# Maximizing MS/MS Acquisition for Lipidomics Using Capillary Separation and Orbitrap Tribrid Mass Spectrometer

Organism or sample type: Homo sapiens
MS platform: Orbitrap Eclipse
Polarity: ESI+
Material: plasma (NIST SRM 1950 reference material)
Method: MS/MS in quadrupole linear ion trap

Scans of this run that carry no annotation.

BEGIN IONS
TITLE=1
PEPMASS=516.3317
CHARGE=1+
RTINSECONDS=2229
56.9060 33
80.9850 28
85.1080 104
88.0710 65
102.1181 999
109.0281 33
119.0360 323
132.9820 48
135.1060 66
159.1541 23
182.8300 21
226.7660 35
284.1880 31
317.2291 35
320.2630 21
326.2700 39
327.3400 182
349.3701 25
355.2610 196
356.6971 30
398.8181 28
404.0210 33
411.0581 29
415.3430 60
421.2140 29
457.1020 29
485.4260 59
499.4200 39
END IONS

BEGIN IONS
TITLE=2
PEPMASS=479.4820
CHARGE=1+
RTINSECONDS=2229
71.0500 146
80.9870 86
83.0880 101
88.0020 189
102.0140 106
135.0991 93
142.0630 999
149.0290 114
151.1991 90
168.9300 94
219.2551 109
221.0091 151
222.0811 119
223.0030 123
225.9691 170
227.0950 138
239.1070 127
240.1370 125
241.0501 143
241.9800 141
300.1320 163
301.0210 89
302.0740 105
370.9621 96
372.0950 229
395.9481 96
419.3490 121
461.2860 110
END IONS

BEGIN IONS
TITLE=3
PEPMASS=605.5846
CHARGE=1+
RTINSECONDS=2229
68.9690 74
70.9731 59
81.0220 49
83.0261 44
85.0910 77
95.0620 105
109.1330 69
121.0330 33
123.0601 59
135.0231 49
149.1170 28
151.0810 27
225.2430 33
247.0761 27
264.2990 101
283.1660 22
298.8221 22
299.2640 999
300.3670 21
346.4180 960
485.3590 21
499.9690 21
570.6380 745
587.4610 31
END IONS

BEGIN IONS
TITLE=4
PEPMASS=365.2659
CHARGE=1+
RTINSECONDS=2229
66.9911 218
69.0340 489
71.0100 333
81.0910 680
85.0001 211
94.9510 477
101.1380 551
109.0781 539
111.0591 370
122.9830 431
137.1231 385
146.9330 201
150.0330 390
159.0591 311
166.9920 254
197.1920 521
202.0870 542
229.2711 190
245.9260 216
253.2480 216
262.9061 242
278.9030 224
283.0060 233
291.1060 193
305.1100 901
329.3560 537
347.2171 999
347.9090 318
END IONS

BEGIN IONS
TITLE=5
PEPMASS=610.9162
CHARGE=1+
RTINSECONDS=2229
73.0820 47
167.0200 88
221.0400 119
239.0590 94
268.9051 55
284.9801 120
285.7220 76
286.0560 88
299.0680 268
299.8490 89
355.0570 619
355.6630 61
356.0681 999
371.0190 52
384.8490 142
399.7761 56
400.9990 87
413.8890 58
414.9711 130
426.8110 272
468.7980 226
469.1861 121
477.8200 57
481.5021 73
483.8221 91
510.9770 244
514.9091 162
542.8780 165
END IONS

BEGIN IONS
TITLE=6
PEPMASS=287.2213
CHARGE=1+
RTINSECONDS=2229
54.9910 273
56.9400 254
62.9271 207
69.0230 643
81.0150 227
83.0190 129
85.0681 168
99.0021 999
117.0850 125
123.0920 307
124.9930 383
135.0650 173
143.1720 149
147.0691 133
161.0700 340
163.0451 137
171.0050 148
175.0680 205
177.1540 168
185.1160 153
187.1551 152
213.0880 145
227.0581 150
233.9931 124
241.2450 131
259.1280 185
269.1860 541
271.0291 182
END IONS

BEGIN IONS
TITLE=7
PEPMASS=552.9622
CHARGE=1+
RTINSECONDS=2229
221.0790 29
222.0780 24
223.1671 39
226.9760 23
239.0771 23
240.2180 46
301.0751 25
356.7340 253
384.7830 999
425.8150 32
426.7970 735
468.8310 445
510.9630 183
END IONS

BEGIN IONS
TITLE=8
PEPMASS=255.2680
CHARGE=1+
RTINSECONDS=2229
54.9901 508
56.9740 900
66.9730 200
68.9530 999
81.0340 402
82.9611 548
85.1050 321
95.0930 660
97.0981 411
98.9721 252
107.0640 247
109.1100 266
111.0820 356
114.1531 313
118.9961 178
121.0520 280
123.1371 206
135.0800 189
142.1530 292
156.9760 400
159.1111 274
170.9850 219
181.0070 255
185.1500 296
195.1480 460
199.1181 906
213.1830 458
237.1080 293
END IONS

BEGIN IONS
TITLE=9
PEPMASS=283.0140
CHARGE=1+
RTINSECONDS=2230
54.9530 102
56.9280 35
69.0120 22
88.0741 405
142.0580 999
END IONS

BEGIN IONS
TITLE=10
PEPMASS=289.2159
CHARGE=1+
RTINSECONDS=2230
57.0040 349
71.0320 213
80.9500 231
83.1120 165
85.0381 316
93.0011 166
94.9571 270
98.9941 762
107.0410 123
109.0811 154
111.0870 132
120.0130 128
121.0330 647
123.1410 287
145.0731 153
149.1470 199
161.1160 134
163.1690 318
202.8670 137
215.2170 182
219.1010 179
228.9480 999
231.0091 168
233.0770 129
243.2220 178
245.0190 173
247.0750 170
271.1700 537
END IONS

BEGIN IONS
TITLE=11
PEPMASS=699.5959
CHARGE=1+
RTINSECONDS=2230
71.0000 230
73.0030 134
81.0011 104
83.0420 171
85.0210 229
104.9650 646
111.0640 105
148.9980 360
166.9510 364
221.0380 748
221.9141 185
222.2190 99
224.9701 765
225.9980 290
226.9440 112
239.0551 999
240.0000 307
295.0760 332
296.2010 411
299.0260 399
300.0140 342
307.0380 91
313.9020 111
314.2370 109
369.0770 269
370.0601 281
386.8021 106
429.0280 159
END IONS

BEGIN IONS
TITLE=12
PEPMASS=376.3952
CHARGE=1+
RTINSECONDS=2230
56.9981 182
73.9351 214
81.0221 546
84.9790 272
95.0771 377
111.0330 386
121.1310 172
123.0990 246
133.1560 152
135.0741 316
137.0751 128
141.0361 128
145.9731 169
147.1071 534
149.1531 134
161.0360 414
171.1311 465
175.1371 434
201.1160 116
212.2290 111
217.0630 184
240.1921 108
266.2380 127
288.8820 109
341.3970 999
358.2200 111
359.0830 161
360.7140 136
END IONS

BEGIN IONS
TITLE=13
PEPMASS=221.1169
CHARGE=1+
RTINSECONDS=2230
54.9490 38
56.8980 75
68.9041 48
74.0340 499
87.0140 100
91.0971 999
92.0191 533
93.0150 33
95.0800 86
95.9901 60
101.1130 30
105.9880 30
110.0650 34
133.8880 44
137.0961 55
137.8730 46
143.9590 29
151.9591 28
160.8501 27
162.0710 69
163.1230 37
164.8290 48
166.1041 121
176.0751 37
179.9761 79
193.9611 58
204.2151 50
207.1220 27
END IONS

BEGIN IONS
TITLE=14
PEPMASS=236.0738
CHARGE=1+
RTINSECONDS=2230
56.9571 314
57.9741 121
58.9690 54
77.0331 116
81.0921 32
94.9550 457
104.0451 140
105.0571 89
107.0860 45
109.0640 21
133.1420 81
134.8700 34
135.1720 31
140.9780 412
148.1261 30
163.0220 24
171.1240 42
176.0381 26
179.0750 118
180.0410 265
190.1080 35
193.9040 32
200.1320 23
218.0141 67
219.0060 999
219.8840 27
END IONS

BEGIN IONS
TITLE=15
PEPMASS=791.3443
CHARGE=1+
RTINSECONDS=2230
81.0551 28
86.0731 29
95.1161 38
110.1430 22
121.1200 40
124.9821 42
184.0511 999
264.1730 31
314.3250 217
315.2870 180
492.2980 37
492.6931 41
493.4611 119
494.5050 60
495.4980 66
520.6000 48
521.4061 32
546.5370 40
547.3620 77
547.7031 58
549.5071 40
602.5090 55
603.5600 43
609.5361 98
651.6250 31
733.4991 52
774.3610 25
775.4120 107
END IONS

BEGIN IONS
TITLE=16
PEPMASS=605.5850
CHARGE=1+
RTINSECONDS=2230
69.0180 79
80.9771 41
82.9320 74
85.1180 63
95.0590 106
111.1010 75
113.0410 73
181.1441 48
266.2090 75
284.1541 56
299.3200 543
300.1690 343
346.3680 428
347.3630 699
348.8391 57
416.6790 48
440.8391 42
473.3390 71
485.3350 44
522.7910 43
539.9250 46
542.7200 41
560.6430 69
564.9960 64
570.8150 40
571.5380 999
572.0680 61
588.7010 43
END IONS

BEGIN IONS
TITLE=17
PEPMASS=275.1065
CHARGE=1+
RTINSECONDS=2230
54.8970 56
56.9901 92
68.9221 90
81.0520 66
84.9410 111
95.0110 178
105.0581 999
107.1450 77
109.0431 123
111.0531 92
119.0221 56
120.9550 174
123.0971 400
135.0610 204
147.0161 94
149.0840 110
161.0891 58
162.9581 84
165.0321 135
168.9521 55
172.9860 117
174.9920 124
190.8530 57
196.9890 593
201.1001 125
215.0280 56
217.1470 123
257.1250 353
END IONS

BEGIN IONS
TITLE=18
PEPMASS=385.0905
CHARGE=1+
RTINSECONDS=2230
73.0281 147
91.0571 123
98.9930 82
102.0981 42
123.1421 36
148.9951 174
166.9960 182
202.0601 36
221.0941 366
225.0650 939
227.0000 124
239.1071 424
280.9951 52
295.0800 152
299.0270 232
313.1480 37
334.7290 27
356.7801 999
357.6600 21
367.2831 21
END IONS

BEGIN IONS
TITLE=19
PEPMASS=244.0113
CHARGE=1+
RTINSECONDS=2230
54.9640 158
57.8970 32
69.0440 429
72.9410 68
83.1031 206
87.0130 59
97.0361 95
98.9390 53
100.8911 31
105.0050 35
109.0510 87
110.9740 86
114.1030 48
115.0490 999
123.1640 42
129.0360 62
140.9551 54
147.1110 63
160.9650 46
161.9210 192
164.0371 37
169.0860 33
171.9810 46
193.1901 45
204.1360 35
216.9291 35
217.9120 144
228.1330 45
END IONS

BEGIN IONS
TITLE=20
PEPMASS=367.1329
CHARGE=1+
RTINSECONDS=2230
55.0271 26
57.0331 28
58.9730 146
68.9890 28
73.9150 39
80.9531 27
83.0871 51
84.9931 36
87.0670 41
98.0211 52
101.0130 999
122.9160 41
130.0691 36
147.0500 25
159.1801 69
173.9430 23
179.1220 33
196.9780 468
197.9651 664
220.1631 27
282.0710 45
307.1150 28
308.1430 28
311.3140 25
333.2161 25
350.1461 64
353.3400 48
353.8161 92
END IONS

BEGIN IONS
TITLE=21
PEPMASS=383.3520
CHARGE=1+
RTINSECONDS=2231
56.9650 63
58.9720 107
71.0780 58
81.0710 40
83.0410 60
85.0501 36
88.0790 28
95.0830 64
111.0290 52
121.1500 30
123.0550 25
142.1410 27
143.0540 45
184.1100 43
202.0950 81
213.9501 33
243.2460 40
284.7431 44
285.0570 41
303.2410 51
317.8640 24
327.1111 61
328.0481 127
334.7371 26
338.3250 85
355.3360 24
356.8050 999
367.4331 47
END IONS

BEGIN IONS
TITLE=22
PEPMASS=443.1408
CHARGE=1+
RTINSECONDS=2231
56.9600 70
71.0181 113
121.0900 47
139.1030 142
149.0130 26
185.1210 310
203.0981 999
239.0390 32
240.0000 24
315.1740 29
END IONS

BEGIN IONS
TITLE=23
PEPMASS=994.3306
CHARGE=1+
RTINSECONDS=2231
103.9950 111
133.0121 130
147.0530 101
149.1110 193
167.0640 164
221.1000 975
224.9920 533
226.9681 117
239.1001 999
295.0260 425
298.9201 370
299.2750 93
323.0050 91
338.9741 90
368.9531 122
369.3081 183
385.7711 167
388.0780 92
446.0060 97
469.7060 152
510.9540 127
515.9710 93
557.5071 169
582.0080 145
610.7061 86
781.5911 93
808.5140 88
835.3600 98
END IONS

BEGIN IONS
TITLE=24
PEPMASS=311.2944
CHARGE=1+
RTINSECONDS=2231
54.9341 57
57.0181 135
69.0380 107
71.0551 66
72.9770 217
81.0490 51
82.9731 53
85.0210 49
91.0311 197
95.0570 53
97.0020 85
99.0760 32
111.0640 57
135.1021 28
139.1340 22
149.0640 47
163.1631 23
209.0630 28
221.0600 721
223.0441 54
225.0750 399
227.1630 82
237.1330 30
239.0161 999
251.1190 27
265.2490 31
283.1310 41
293.1050 46
END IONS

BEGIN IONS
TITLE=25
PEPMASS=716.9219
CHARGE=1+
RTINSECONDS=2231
356.7520 164
384.7720 399
385.6570 396
385.9671 351
399.7670 209
400.7491 287
426.8260 388
427.9230 962
442.8091 294
468.8020 234
469.2760 181
469.9210 685
484.8540 320
496.6910 167
510.9440 182
511.8470 999
514.6740 175
515.7910 372
516.7220 200
537.7961 151
543.9271 358
564.7990 167
565.7961 279
579.7130 265
580.0720 286
592.9391 328
606.8701 328
607.2250 204
END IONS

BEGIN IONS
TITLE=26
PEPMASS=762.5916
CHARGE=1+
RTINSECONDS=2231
86.0750 46
184.0450 999
185.0820 235
186.0950 105
END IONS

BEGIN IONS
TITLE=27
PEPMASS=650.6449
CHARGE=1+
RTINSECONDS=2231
81.1120 23
184.0860 90
264.1880 999
265.0591 31
278.1920 38
282.2950 523
284.3531 43
300.3430 76
354.7631 36
368.3700 70
383.1060 28
397.6800 65
398.8631 33
424.9101 121
465.7671 26
466.8560 193
480.8290 22
481.7231 51
482.2380 24
508.7650 71
509.1611 71
512.8281 28
523.8950 136
550.9431 301
583.1190 85
602.6960 46
614.5051 51
632.7200 480
END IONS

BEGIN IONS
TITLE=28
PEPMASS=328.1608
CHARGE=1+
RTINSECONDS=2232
57.0390 98
57.9460 23
73.0470 76
81.0740 49
85.1070 53
90.1030 27
91.1080 37
95.1220 40
96.9961 32
98.8760 203
107.0850 34
137.0400 38
148.9630 32
151.1121 46
153.0650 33
162.0321 25
167.0041 41
170.9620 24
221.0291 807
225.0020 337
227.1140 37
228.9780 45
234.0720 77
238.9931 999
243.7771 40
251.8790 24
275.1900 33
293.2510 28
END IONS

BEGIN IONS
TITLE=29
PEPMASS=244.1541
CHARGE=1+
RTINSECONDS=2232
54.9521 762
57.8890 21
69.0230 33
72.9960 291
83.0830 999
95.0960 35
111.0251 26
111.9771 77
114.0960 58
116.8821 22
132.0461 35
138.1220 36
141.9180 28
155.1500 21
157.9440 56
159.9731 202
161.8970 33
163.1181 27
170.0330 36
180.1510 24
188.2170 48
198.1340 58
209.1311 32
216.0570 122
226.0730 63
228.9241 20
234.0160 22
END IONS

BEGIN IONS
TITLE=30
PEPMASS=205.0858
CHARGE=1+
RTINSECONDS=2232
56.9151 224
73.9111 109
74.9471 158
85.0050 110
86.0141 154
88.0320 156
96.1340 150
97.0410 93
100.9861 143
101.9971 98
115.0500 214
119.0760 240
122.0951 338
123.0171 129
124.1030 230
132.8930 333
135.0700 153
146.0500 90
148.9900 403
150.0100 599
159.9601 338
160.9940 94
163.0540 96
164.0961 148
164.9770 188
177.9170 999
185.8271 96
188.0891 405
END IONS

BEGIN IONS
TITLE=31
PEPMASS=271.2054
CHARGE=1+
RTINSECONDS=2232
57.0170 758
68.8991 420
71.0110 268
81.0051 249
83.0730 245
87.9950 456
93.0950 168
94.9601 376
97.0630 171
98.9960 173
105.0791 168
109.0880 255
123.1210 230
130.0631 276
132.9030 168
142.0570 679
146.9960 634
149.1150 199
159.1411 193
173.1440 318
174.9241 164
189.0901 165
197.1630 387
201.0560 343
211.1541 175
229.0650 999
243.1671 149
253.1710 226
END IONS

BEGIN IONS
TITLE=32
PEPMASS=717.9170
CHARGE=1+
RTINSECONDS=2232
183.9800 543
356.9110 190
384.8260 182
385.8311 186
386.7590 860
427.0780 205
427.9180 212
428.8530 833
442.8590 235
470.4680 157
470.8921 508
485.9080 257
495.8180 311
498.8481 172
511.8000 171
512.8480 999
513.3370 311
517.1400 345
521.6790 159
523.7861 480
524.6541 210
544.8170 268
551.9850 189
565.9380 439
566.8690 209
580.8831 615
593.9820 288
607.9870 366
END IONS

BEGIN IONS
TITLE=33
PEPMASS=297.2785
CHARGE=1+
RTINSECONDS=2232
54.9290 204
56.9841 229
68.9490 135
71.0140 134
73.0780 253
74.9740 55
79.0550 44
81.1060 169
85.0660 78
91.0350 230
93.0321 85
95.0391 70
96.9830 91
109.1301 63
111.0441 93
121.1090 101
123.1181 58
124.9700 42
132.9431 45
135.0380 61
209.1380 38
224.9910 393
226.0051 200
227.0350 999
228.9960 154
241.1190 73
281.0981 126
282.9270 250
END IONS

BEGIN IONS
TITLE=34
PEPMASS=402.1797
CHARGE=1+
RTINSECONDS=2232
72.8980 155
90.9331 129
99.0640 999
99.9900 302
129.0090 99
139.0400 65
148.9090 264
150.0330 115
166.9890 239
168.0240 180
171.0721 214
185.1110 111
221.0830 406
222.0540 688
225.0231 845
226.0520 769
226.9651 174
227.9590 108
239.1360 490
240.0910 593
295.0510 253
296.1370 844
298.8080 54
299.2501 75
299.9240 251
300.3230 70
313.7440 64
314.1541 208
END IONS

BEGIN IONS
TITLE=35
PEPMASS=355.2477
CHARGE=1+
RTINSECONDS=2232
56.9611 241
67.0410 32
69.0301 34
70.9990 49
73.0780 743
85.0560 43
91.0110 731
95.0650 41
105.0621 34
109.0900 33
111.0100 43
121.0241 59
123.1560 46
147.0880 39
149.1010 81
151.0230 40
165.1380 83
193.2020 42
221.0030 80
231.2020 57
239.1210 33
249.1540 290
267.0950 134
269.0280 177
277.1600 90
285.0341 999
302.9771 38
337.2691 32
END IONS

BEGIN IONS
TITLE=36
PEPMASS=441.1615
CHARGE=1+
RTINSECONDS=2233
56.9650 64
68.9860 31
81.0470 63
82.9450 35
98.9911 999
109.0700 42
111.0930 38
121.0880 37
125.0791 34
126.9470 32
129.1360 28
135.0791 51
149.0370 27
153.0590 35
159.0200 121
181.2241 39
202.0561 32
203.1671 23
217.0071 39
265.1480 59
315.1441 61
329.0310 44
352.1510 327
356.9970 113
381.2710 190
385.1770 34
398.7070 28
405.4431 40
END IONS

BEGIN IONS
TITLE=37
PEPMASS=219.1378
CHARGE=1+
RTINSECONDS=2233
54.9591 81
56.9981 24
58.9370 46
83.0430 78
84.0831 57
89.0100 25
95.0961 34
100.1100 999
101.1120 54
102.0521 38
111.0701 146
111.9930 185
128.0720 37
128.9470 36
130.0850 47
133.9410 25
141.9680 28
155.0031 56
156.0181 270
160.0320 45
172.9970 24
174.1280 120
200.0240 30
203.0691 35
END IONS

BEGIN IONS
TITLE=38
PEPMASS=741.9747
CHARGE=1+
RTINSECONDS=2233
184.1160 84
355.0320 95
382.8021 145
398.7100 138
399.1210 79
410.7290 421
424.9050 100
439.6690 77
440.1731 88
452.7890 736
467.6760 298
468.1370 95
481.7960 172
494.8550 455
496.6900 99
509.0980 92
509.7121 500
510.1560 209
523.8410 170
536.7830 699
537.1920 317
541.8210 103
576.8101 117
618.8591 999
619.3500 83
680.2580 74
723.8470 217
741.9850 498
END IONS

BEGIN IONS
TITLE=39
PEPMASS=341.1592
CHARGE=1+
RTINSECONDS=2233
57.0440 108
66.9500 38
69.0360 28
71.0251 76
73.0480 713
74.9451 51
81.0120 108
82.9980 53
85.1070 48
90.9980 599
95.0670 74
97.1250 41
99.0760 999
109.0891 70
120.9680 36
122.9121 23
125.0350 24
149.1140 26
164.9650 22
183.0281 24
225.0390 26
231.1790 21
245.0520 23
269.0730 22
281.1461 32
285.1690 27
299.0840 36
324.9700 283
END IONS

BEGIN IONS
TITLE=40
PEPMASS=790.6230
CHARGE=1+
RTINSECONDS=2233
68.9590 26
71.0550 36
81.0831 96
93.0841 35
95.0150 137
97.0890 42
109.1431 41
120.9970 60
135.0910 56
137.0910 38
155.0800 59
183.9940 999
185.0440 262
186.0741 98
244.9910 27
263.2570 70
339.3360 26
491.4780 524
493.1120 33
493.4370 753
519.4830 165
545.5201 195
547.5100 227
573.4590 100
575.5930 109
601.5730 337
607.4971 35
731.6100 69
END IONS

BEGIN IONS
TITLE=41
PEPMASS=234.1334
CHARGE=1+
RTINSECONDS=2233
42.9451 106
54.9630 189
56.9510 55
59.0110 44
70.9900 66
83.0930 239
84.9481 43
89.0180 104
99.0790 90
101.0871 86
110.9820 568
117.1010 52
122.0320 70
126.9840 71
129.0430 107
147.0321 71
149.9470 46
155.1001 595
160.0611 90
163.9910 41
173.0750 956
179.1001 41
188.1140 40
199.1151 165
206.0061 69
216.0390 63
216.7580 59
217.1520 999
END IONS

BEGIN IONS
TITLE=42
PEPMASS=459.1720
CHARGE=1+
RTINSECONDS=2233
72.9230 266
74.0000 122
80.9691 110
91.0161 298
123.0641 100
133.0320 84
148.9870 688
150.0110 399
159.0300 708
167.0140 999
168.0200 330
203.2211 110
221.1431 328
222.0410 361
225.0670 814
225.7830 123
226.1710 740
228.0531 174
239.1130 888
240.1411 656
281.0050 176
282.0431 167
295.9680 224
299.0681 588
300.1100 908
313.8621 101
370.1030 151
383.4390 923
END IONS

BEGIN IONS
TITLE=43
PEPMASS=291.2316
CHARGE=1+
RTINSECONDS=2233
57.0171 594
71.0100 109
81.0551 160
82.9451 173
85.0460 261
94.9770 179
97.0930 189
105.0620 381
107.0641 162
109.0890 137
120.9591 999
123.1611 296
137.1520 182
148.9011 145
160.9880 131
163.0680 124
175.0140 126
177.1251 145
179.1241 242
189.0971 128
197.0220 620
212.9600 129
221.0560 155
231.0881 196
245.0660 142
248.9420 112
255.1510 113
273.1001 203
END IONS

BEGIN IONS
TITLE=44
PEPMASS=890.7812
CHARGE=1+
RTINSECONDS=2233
81.0271 146
85.9870 97
96.9541 78
106.9681 137
111.0790 72
146.9581 158
159.0711 66
183.9891 183
197.1210 66
260.9921 98
324.9690 85
539.9030 75
547.1191 67
575.5780 157
575.9100 125
577.4901 530
577.9190 132
585.6141 85
591.5181 999
592.0230 90
603.7180 282
606.0660 71
617.6050 753
622.4830 315
746.5300 195
790.7521 67
805.5341 215
855.9330 88
END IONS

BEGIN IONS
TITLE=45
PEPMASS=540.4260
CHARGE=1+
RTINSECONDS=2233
89.0391 123
97.0060 58
102.0791 91
111.0130 62
113.8860 37
133.0800 90
177.2181 40
202.0720 69
225.2561 54
283.2060 218
284.8040 205
300.2491 125
301.0461 126
302.9540 91
312.7020 65
327.1581 47
340.3430 999
366.4021 48
375.9601 63
379.1571 61
391.4701 43
410.9890 54
419.0361 39
440.2760 99
487.5050 48
501.4750 37
505.3501 86
507.3121 103
END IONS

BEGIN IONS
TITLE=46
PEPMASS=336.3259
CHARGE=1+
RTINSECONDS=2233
57.0381 481
58.0490 226
70.9681 324
81.0031 517
83.0110 176
85.1130 301
89.0911 402
95.0871 574
96.9680 467
100.0800 410
109.0950 669
111.0480 221
121.0080 232
123.0140 336
132.9621 269
134.9040 187
136.9921 391
142.1650 187
148.9170 423
149.8311 318
151.1501 295
202.0121 206
220.9980 260
230.1340 185
276.0970 307
301.2791 279
318.2620 237
319.1510 999
END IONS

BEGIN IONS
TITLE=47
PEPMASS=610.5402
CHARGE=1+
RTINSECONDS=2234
71.0940 10
73.0561 22
81.0090 21
167.0760 17
169.0500 9
221.0790 42
227.0410 14
238.9910 41
245.2990 8
285.0191 30
299.0851 41
311.2570 14
313.2771 56
339.2071 30
345.0410 12
355.1111 211
368.3330 8
399.4740 8
414.9860 29
419.0840 18
486.8441 9
510.7930 14
515.3370 8
543.0851 10
554.3281 8
575.5580 109
592.5731 12
610.5490 999
END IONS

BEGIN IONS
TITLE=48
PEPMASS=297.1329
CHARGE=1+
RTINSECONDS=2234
54.9471 230
56.9390 172
58.9610 46
69.0420 77
71.0421 92
72.9711 173
75.1090 47
78.9920 46
81.0001 137
83.1100 94
85.0680 72
91.0820 201
93.0590 69
97.1330 104
111.0161 54
121.0451 74
137.1580 42
158.9620 31
198.9130 37
208.9881 32
225.0300 304
226.0670 121
227.0090 999
228.9211 101
237.1160 37
279.0750 83
281.0660 122
283.0520 194
END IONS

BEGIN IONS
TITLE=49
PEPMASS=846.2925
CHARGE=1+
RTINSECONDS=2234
73.0610 276
104.0700 188
149.1430 607
152.1441 120
167.0800 559
184.1481 772
220.8870 685
221.1991 325
225.0520 999
226.9831 129
238.8771 362
239.2380 897
286.2060 617
295.0240 584
298.8380 618
299.3730 223
355.0810 245
358.9991 260
368.9480 221
369.2680 288
483.0911 111
551.2341 123
567.9950 131
591.8820 133
663.6371 227
761.3771 149
782.7400 132
787.7211 321
END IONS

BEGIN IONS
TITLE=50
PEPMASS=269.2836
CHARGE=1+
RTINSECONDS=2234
54.8981 340
56.9811 105
69.1000 56
70.9360 28
81.0430 68
83.0330 59
85.0750 22
99.0301 999
109.1360 24
111.0611 26
123.0810 22
125.1601 34
153.0650 21
185.1770 21
209.0950 26
213.0921 25
241.1830 27
251.1010 24
END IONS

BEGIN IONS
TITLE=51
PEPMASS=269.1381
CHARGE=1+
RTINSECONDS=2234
54.9240 412
55.9420 145
56.9530 468
68.9901 121
70.9830 192
83.0540 93
85.0180 88
97.0211 79
99.0460 999
100.0180 561
103.0561 48
108.0840 104
108.9480 120
121.1161 90
133.1251 56
142.9851 68
154.0000 120
155.0690 55
158.1670 166
168.1100 102
171.0610 50
195.9981 57
200.1760 119
212.0080 56
214.1091 49
228.0151 148
234.1020 49
252.1890 125
END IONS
